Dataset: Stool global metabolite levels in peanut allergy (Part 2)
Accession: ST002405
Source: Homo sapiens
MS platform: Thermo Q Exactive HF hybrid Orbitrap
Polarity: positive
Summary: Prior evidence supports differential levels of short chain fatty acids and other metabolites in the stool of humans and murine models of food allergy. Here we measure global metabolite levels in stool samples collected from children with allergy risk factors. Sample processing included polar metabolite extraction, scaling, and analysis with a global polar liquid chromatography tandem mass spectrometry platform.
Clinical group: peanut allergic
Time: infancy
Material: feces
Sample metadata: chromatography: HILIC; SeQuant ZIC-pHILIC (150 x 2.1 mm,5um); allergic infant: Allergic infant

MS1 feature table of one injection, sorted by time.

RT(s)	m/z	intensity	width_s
325	241.1190	3.2e5	19
325	257.1018	2.7e5	29
325	224.0918	2.5e5	38
325	487.2906	2.2e5	9
325	280.1195	2.0e5	23
327	440.2525	6.8e5	29
327	121.0513	5.3e5	16
327	423.1972	3.2e5	19
327	303.1464	2.5e5	33
327	166.0868	2.3e5	29
327	334.1993	2.2e5	13
327	331.1993	2.2e5	47
327	394.1368	2.1e5	35
327	361.1739	2.1e5	25
327	72.0816	2.1e5	8
327	180.0883	2.0e5	20
327	370.1629	2.0e5	33
327	252.1101	2.0e5	14
327	113.0350	1.9e5	11
327	192.0693	1.8e5	13
327	354.2865	1.8e5	10
327	371.1916	1.7e5	30
327	258.1233	1.6e5	30
327	138.0553	1.5e5	11
327	134.0817	1.4e5	12
328	234.0859	1.0e6	23
328	186.0766	9.8e5	42
328	247.1110	8.8e5	22
328	124.0644	6.2e5	25
328	426.2369	5.6e5	27
328	253.1191	5.5e5	46
328	438.2009	5.4e5	22
328	228.0695	5.3e5	38
328	444.2475	5.1e5	17
328	241.1179	4.3e5	36
328	232.1550	4.1e5	13
328	86.0970	3.2e5	20
328	142.0867	3.2e5	19
328	124.0155	3.0e5	16
328	154.0867	2.7e5	22
328	361.1950	2.4e5	35
328	213.1234	2.3e5	36
328	222.0991	2.3e5	9
328	135.0559	2.1e5	14
328	229.0823	1.8e5	19
328	211.1198	1.8e5	20
328	120.0812	1.6e5	10
328	274.1414	1.6e5	8
328	651.3071	1.5e5	14
328	441.2516	1.5e5	20
328	117.1027	1.5e5	16
328	241.0896	1.5e5	19
330	488.2629	9.1e5	34
330	409.1620	7.4e5	35
330	253.1177	5.2e5	43
330	242.1134	4.1e5	22
330	144.9826	3.3e5	34
330	324.1975	2.5e5	23
330	306.1464	2.4e5	11
330	237.1251	2.3e5	14
330	395.2045	2.3e5	19
330	274.1761	2.0e5	22
330	230.1022	1.9e5	23
330	340.1974	1.8e5	34
330	376.1404	1.8e5	25
330	183.0770	1.8e5	26
330	400.2218	1.6e5	17
330	456.2334	1.5e5	10
330	251.1063	1.5e5	14
330	198.0878	1.5e5	18
330	429.2327	1.4e5	16
332	252.1183	2.3e5	25
332	218.1217	1.9e5	33
332	155.0820	1.7e5	19
332	239.1401	1.6e5	13
332	376.1444	1.6e5	17
332	236.1848	1.6e5	9
333	168.0660	6.5e5	23
333	199.1446	6.3e5	38
333	438.1967	6.3e5	19
333	192.0659	5.0e5	24
333	267.0837	3.9e5	32
333	121.0515	3.6e5	10
333	335.1366	2.8e5	32
333	294.1437	2.4e5	51
333	365.1939	2.4e5	46
333	238.1074	2.2e5	19
333	102.0556	2.0e5	13
333	125.0369	1.7e5	11
333	589.3071	1.7e5	27
333	236.1036	1.6e5	7
335	196.0973	9.7e5	35
335	280.1391	3.7e5	30
335	316.1884	3.3e5	41
335	125.0715	3.2e5	12
335	247.1299	2.9e5	43
335	181.0973	2.6e5	17
335	210.1129	2.5e5	25
335	361.1986	2.4e5	42
335	150.0667	2.4e5	6
335	306.1443	2.3e5	26
335	130.0869	1.9e5	16
335	324.1943	1.8e5	27
335	328.1493	1.4e5	19
336	276.1070	6.1e5	29
336	249.1536	4.8e5	9
336	186.1243	4.4e5	25
336	215.1032	3.8e5	22
336	72.0816	2.9e5	10
336	302.0820	2.8e5	28
336	165.0665	2.8e5	25
336	133.0975	2.2e5	10
336	400.2170	2.2e5	22
336	95.0611	2.2e5	12
336	202.1076	2.1e5	22
336	130.0865	2.1e5	13
336	192.0696	1.8e5	6
336	371.1950	1.8e5	7
336	89.1081	1.6e5	16
338	247.1117	7.4e5	31
338	227.0402	4.1e5	16
338	286.1409	3.8e5	65
338	459.2432	3.0e5	22
338	335.1334	3.0e5	35
338	242.1141	2.9e5	25
338	268.0746	2.8e5	27
338	104.0712	2.7e5	22
338	206.0817	2.5e5	19
338	239.1385	1.6e5	32
338	243.0982	1.6e5	14
338	130.0503	1.5e5	17
339	276.1091	6.3e5	29
339	227.1643	4.8e5	18
339	367.1595	3.9e5	26
339	459.2480	3.4e5	16
339	331.1961	3.2e5	62
339	316.1854	3.2e5	54
339	302.0793	2.8e5	25
339	358.1994	2.6e5	11
339	268.0764	2.5e5	19
339	280.1284	2.5e5	37
339	190.1440	1.9e5	30
341	229.1183	4.0e5	57
341	650.3026	3.9e5	38
341	377.1447	3.9e5	32
341	377.1475	3.6e5	19
341	176.0923	3.5e5	35
341	175.1083	3.3e5	30
341	489.2616	3.3e5	55
341	224.0595	2.7e5	25
341	505.2323	2.6e5	26
341	84.0449	2.3e5	35
341	395.2009	1.9e5	27
341	358.1956	1.9e5	27
341	340.1996	1.8e5	21
341	128.0824	1.8e5	18
341	206.1024	1.7e5	8
341	413.2381	1.6e5	45
341	218.1392	1.5e5	18
341	117.0550	1.5e5	19
341	227.1381	1.5e5	54
343	133.0977	2.6e5	9
343	234.0865	2.3e5	5
343	205.1188	1.5e5	16
344	455.2484	4.9e5	32
344	227.0421	4.6e5	18
344	224.0925	2.9e5	31
344	255.1331	1.6e5	21
344	264.6382	1.5e5	11
346	249.0609	5.9e5	14
346	249.0857	5.2e5	32
346	289.0518	3.7e5	27
346	86.0972	3.7e5	37
346	132.1024	2.7e5	11
346	181.0977	2.3e5	40
346	197.0927	2.1e5	17
346	135.1021	1.8e5	13
346	264.6370	1.7e5	19
346	222.0997	1.5e5	13
347	249.0838	5.1e5	26
347	289.0543	3.8e5	27
347	150.0781	3.5e5	17
347	505.2276	3.1e5	21
347	285.0999	3.0e5	31
347	142.0869	2.1e5	34
347	259.1285	1.7e5	27
347	268.1303	1.5e5	19
349	72.0816	4.5e5	16
349	367.1631	2.8e5	26
349	236.1845	2.0e5	22
349	210.0880	1.8e5	18
349	270.1639	1.6e5	34
349	499.2619	1.5e5	8
351	266.1062	9.5e5	32
351	150.0778	4.2e5	18
351	237.1246	1.5e5	20
351	475.1785	1.4e5	27
352	454.1988	2.9e5	30
352	320.1801	2.8e5	58
352	532.1551	2.7e5	22
